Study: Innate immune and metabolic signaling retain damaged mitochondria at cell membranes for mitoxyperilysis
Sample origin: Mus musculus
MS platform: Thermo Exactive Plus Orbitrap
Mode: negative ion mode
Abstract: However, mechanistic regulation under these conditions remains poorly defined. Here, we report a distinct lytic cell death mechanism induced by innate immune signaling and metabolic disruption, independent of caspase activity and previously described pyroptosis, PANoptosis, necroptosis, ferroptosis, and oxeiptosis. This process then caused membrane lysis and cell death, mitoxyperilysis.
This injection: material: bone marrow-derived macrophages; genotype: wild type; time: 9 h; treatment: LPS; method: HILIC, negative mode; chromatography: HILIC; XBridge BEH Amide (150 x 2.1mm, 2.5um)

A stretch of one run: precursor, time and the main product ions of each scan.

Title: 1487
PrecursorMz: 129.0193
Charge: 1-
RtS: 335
mz: [85.0293, 129.0194]
rel_int: [1.00, 0.11]

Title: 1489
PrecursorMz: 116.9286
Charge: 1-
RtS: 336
mz: [116.9286, 99.9258, 73.0291, 71.0498]
rel_int: [1.00, 0.11, 0.04, 0.01]

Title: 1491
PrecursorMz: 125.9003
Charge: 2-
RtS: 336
mz: [125.8998, 56.9799, 57.9751, 83.9911]
rel_int: [1.00, 0.02, 0.02, 0.01]

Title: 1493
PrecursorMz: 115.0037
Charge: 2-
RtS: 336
mz: [71.0135, 115.0038, 97.9313, 71.0499]
rel_int: [1.00, 0.44, 0.06, 0.06]

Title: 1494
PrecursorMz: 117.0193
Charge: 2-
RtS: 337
mz: [99.9258, 73.0291, 117.0194, 71.0499]
rel_int: [1.00, 0.36, 0.10, 0.06]

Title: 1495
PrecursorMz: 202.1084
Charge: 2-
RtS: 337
mz: [202.1087, 130.0874, 158.1187, 114.0926, 116.9286, 79.8776, 157.9997, 88.0403, 140.1085, 105.9901, 109.6826, 126.9781, 92.1042, 97.6581, 106.8606, 94.0265, 105.5775, 112.8048, 65.7296, 85.2927, 164.4182, 82.2883]
rel_int: [1.00, 0.25, 0.25, 0.07, 0.03, 0.02, 0.02, 0.02, 0.02, 0.02, 0.02, 0.02, 0.02, 0.02, 0.02, 0.02, 0.02, 0.02, 0.02, 0.02, 0.02, 0.02]

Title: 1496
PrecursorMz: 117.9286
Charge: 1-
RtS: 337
mz: [117.9288, 100.9259, 74.0325, 73.0291]
rel_int: [1.00, 0.11, 0.01, 0.01]

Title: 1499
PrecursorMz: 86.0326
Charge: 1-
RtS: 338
mz: [86.0327, 79.9547, 59.0067, 60.9565, 76.0240, 66.9964, 77.9232]
rel_int: [1.00, 0.01, 0.01, 0.01, 0.01, 0.01, 0.01]

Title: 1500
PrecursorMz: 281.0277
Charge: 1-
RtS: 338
mz: [129.0195, 85.0293]
rel_int: [1.00, 0.68]

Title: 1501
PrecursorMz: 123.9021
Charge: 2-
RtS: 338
mz: [123.9021]
rel_int: [1.00]

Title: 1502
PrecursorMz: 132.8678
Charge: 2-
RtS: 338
mz: [132.8680, 63.5689]
rel_int: [1.00, 0.01]

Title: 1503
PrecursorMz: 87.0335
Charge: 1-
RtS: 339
mz: [87.0336, 87.0361, 70.9260]
rel_int: [1.00, 0.21, 0.03]

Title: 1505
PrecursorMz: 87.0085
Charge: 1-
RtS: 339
mz: [87.0086, 57.0744, 62.9583, 78.8722, 51.0505]
rel_int: [1.00, 0.05, 0.05, 0.04, 0.04]

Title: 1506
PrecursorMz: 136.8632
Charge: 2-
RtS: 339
mz: [136.8629, 79.9571, 93.0345, 64.9698, 73.0292]
rel_int: [1.00, 0.20, 0.16, 0.04, 0.03]

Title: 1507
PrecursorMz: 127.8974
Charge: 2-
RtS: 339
mz: [127.8974, 85.0293]
rel_int: [1.00, 0.04]

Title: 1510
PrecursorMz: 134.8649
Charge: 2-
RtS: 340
mz: [134.8655, 134.8947]
rel_int: [1.00, 0.11]

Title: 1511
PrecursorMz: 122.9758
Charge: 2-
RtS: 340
mz: [122.9759, 94.9808, 79.9571]
rel_int: [1.00, 0.56, 0.55]

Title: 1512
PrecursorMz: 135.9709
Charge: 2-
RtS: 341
mz: [135.9711, 109.9421, 80.9650, 105.9605]
rel_int: [1.00, 0.15, 0.07, 0.02]

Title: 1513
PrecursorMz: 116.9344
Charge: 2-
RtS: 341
mz: [116.9342, 99.9258, 73.0291, 71.0499]
rel_int: [1.00, 0.75, 0.18, 0.04]

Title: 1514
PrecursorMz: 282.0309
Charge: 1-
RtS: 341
mz: [129.0194, 130.0227, 85.0293, 86.0327]
rel_int: [1.00, 0.93, 0.84, 0.56]

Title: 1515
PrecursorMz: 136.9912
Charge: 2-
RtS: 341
mz: [136.9915, 79.9571, 93.0345, 64.9698, 73.0292, 59.0133]
rel_int: [1.00, 0.41, 0.31, 0.09, 0.05, 0.03]

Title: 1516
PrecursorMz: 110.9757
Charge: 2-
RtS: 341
mz: [110.9758, 79.9571, 67.0185, 80.9650, 95.9523]
rel_int: [1.00, 0.08, 0.03, 0.02, 0.02]

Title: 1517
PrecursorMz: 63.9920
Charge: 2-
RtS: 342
mz: [63.9921, 63.9620]
rel_int: [1.00, 0.02]

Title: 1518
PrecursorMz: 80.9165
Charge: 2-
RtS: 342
mz: [80.9166, 80.9649]
rel_int: [1.00, 0.04]

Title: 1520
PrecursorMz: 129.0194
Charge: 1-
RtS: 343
mz: [85.0293, 129.0194]
rel_int: [1.00, 0.11]

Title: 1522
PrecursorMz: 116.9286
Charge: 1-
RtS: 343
mz: [116.9286, 99.9258, 73.0291]
rel_int: [1.00, 0.11, 0.03]

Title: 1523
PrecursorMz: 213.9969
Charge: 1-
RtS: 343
mz: [129.0195, 85.0293, 61.9878]
rel_int: [1.00, 0.87, 0.19]

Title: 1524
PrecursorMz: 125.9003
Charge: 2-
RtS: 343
mz: [125.8999, 56.9799]
rel_int: [1.00, 0.01]

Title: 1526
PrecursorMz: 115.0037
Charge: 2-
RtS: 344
mz: [71.0134, 115.0037, 71.0498, 97.0294, 97.9312]
rel_int: [1.00, 0.43, 0.39, 0.05, 0.04]

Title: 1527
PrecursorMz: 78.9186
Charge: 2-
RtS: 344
mz: [78.9186, 63.9619]
rel_int: [1.00, 0.01]

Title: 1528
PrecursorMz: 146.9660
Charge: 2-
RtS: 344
mz: [61.9878]
rel_int: [1.00]

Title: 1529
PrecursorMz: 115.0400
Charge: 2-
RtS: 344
mz: [71.0135, 71.0498, 115.0401, 97.0294, 97.9314]
rel_int: [1.00, 0.41, 0.28, 0.05, 0.05]

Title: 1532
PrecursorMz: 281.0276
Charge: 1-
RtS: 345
mz: [129.0195, 85.0293]
rel_int: [1.00, 0.71]

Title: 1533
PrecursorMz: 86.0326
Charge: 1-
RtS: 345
mz: [86.0327, 65.0961, 64.9104]
rel_int: [1.00, 0.01, 0.01]

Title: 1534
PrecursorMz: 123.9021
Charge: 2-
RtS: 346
mz: [123.9021]
rel_int: [1.00]

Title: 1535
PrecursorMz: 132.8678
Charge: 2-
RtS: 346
mz: [132.8680, 132.9295, 133.0020]
rel_int: [1.00, 0.02, 0.01]

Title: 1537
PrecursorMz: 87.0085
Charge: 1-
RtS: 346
mz: [87.0087, 80.9289, 75.9571]
rel_int: [1.00, 0.12, 0.11]

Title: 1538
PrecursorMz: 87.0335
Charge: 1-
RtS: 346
mz: [87.0336, 87.0449, 87.0086, 87.0361]
rel_int: [1.00, 0.60, 0.38, 0.21]

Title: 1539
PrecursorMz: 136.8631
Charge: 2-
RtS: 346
mz: [136.8629, 79.9571, 93.0345, 64.9698, 73.0291]
rel_int: [1.00, 0.24, 0.12, 0.05, 0.03]

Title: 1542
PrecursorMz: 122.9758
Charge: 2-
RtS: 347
mz: [122.9758, 79.9571, 94.9808]
rel_int: [1.00, 0.53, 0.50]

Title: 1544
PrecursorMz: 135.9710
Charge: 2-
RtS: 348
mz: [135.9711, 109.9421, 80.9649, 105.9604, 79.9570]
rel_int: [1.00, 0.11, 0.08, 0.03, 0.01]

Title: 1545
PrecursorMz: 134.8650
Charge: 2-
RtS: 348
mz: [134.8654, 134.8947, 135.0452]
rel_int: [1.00, 0.15, 0.01]

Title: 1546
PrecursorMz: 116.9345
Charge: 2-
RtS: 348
mz: [116.9343, 99.9258, 73.0291]
rel_int: [1.00, 0.27, 0.05]

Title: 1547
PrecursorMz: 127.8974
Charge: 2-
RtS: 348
mz: [127.8974, 85.0293]
rel_int: [1.00, 0.01]

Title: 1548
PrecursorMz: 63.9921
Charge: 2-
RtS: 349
mz: [63.9921, 63.9619]
rel_int: [1.00, 0.01]

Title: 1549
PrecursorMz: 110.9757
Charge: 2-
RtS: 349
mz: [110.9758, 79.9571, 95.9523, 80.9650, 67.0184]
rel_int: [1.00, 0.08, 0.02, 0.01, 0.01]

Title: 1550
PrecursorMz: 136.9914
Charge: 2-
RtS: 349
mz: [136.9915, 79.9571, 93.0345, 64.9698, 73.0291, 110.3093, 59.0132]
rel_int: [1.00, 0.42, 0.17, 0.06, 0.03, 0.02, 0.02]

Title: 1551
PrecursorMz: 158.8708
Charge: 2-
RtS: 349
mz: [123.9021, 158.8710, 116.9286]
rel_int: [1.00, 0.09, 0.09]

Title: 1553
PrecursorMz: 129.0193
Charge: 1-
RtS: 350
mz: [85.0293, 129.0195]
rel_int: [1.00, 0.10]

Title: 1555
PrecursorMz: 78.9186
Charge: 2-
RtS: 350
mz: [78.9186]
rel_int: [1.00]

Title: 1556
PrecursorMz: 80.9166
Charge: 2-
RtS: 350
mz: [80.9166]
rel_int: [1.00]

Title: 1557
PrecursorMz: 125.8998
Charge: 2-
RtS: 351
mz: [125.8999, 125.9289]
rel_int: [1.00, 0.06]

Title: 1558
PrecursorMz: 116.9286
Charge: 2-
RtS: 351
mz: [116.9286, 99.9258, 73.0292]
rel_int: [1.00, 0.12, 0.02]

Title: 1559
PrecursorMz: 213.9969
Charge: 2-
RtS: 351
mz: [129.0195, 85.0293, 61.9879, 132.8680, 134.8655]
rel_int: [1.00, 0.77, 0.17, 0.09, 0.08]

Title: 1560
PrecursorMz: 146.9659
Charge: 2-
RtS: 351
mz: [61.9879]
rel_int: [1.00]

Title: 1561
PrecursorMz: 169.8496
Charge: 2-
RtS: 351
mz: [169.8498, 80.9166, 134.8654, 78.9186, 132.8681]
rel_int: [1.00, 0.11, 0.09, 0.05, 0.03]

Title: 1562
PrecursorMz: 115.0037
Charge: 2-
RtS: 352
mz: [71.0135, 71.0499, 115.0037, 97.0295]
rel_int: [1.00, 0.71, 0.40, 0.10]

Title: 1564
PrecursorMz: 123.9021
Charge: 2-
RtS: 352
mz: [123.9021]
rel_int: [1.00]

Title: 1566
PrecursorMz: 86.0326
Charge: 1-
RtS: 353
mz: [86.0327, 76.8994]
rel_int: [1.00, 0.01]

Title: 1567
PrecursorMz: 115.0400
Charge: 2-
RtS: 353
mz: [71.0135, 71.0498, 115.0401, 97.0294]
rel_int: [1.00, 0.73, 0.38, 0.06]
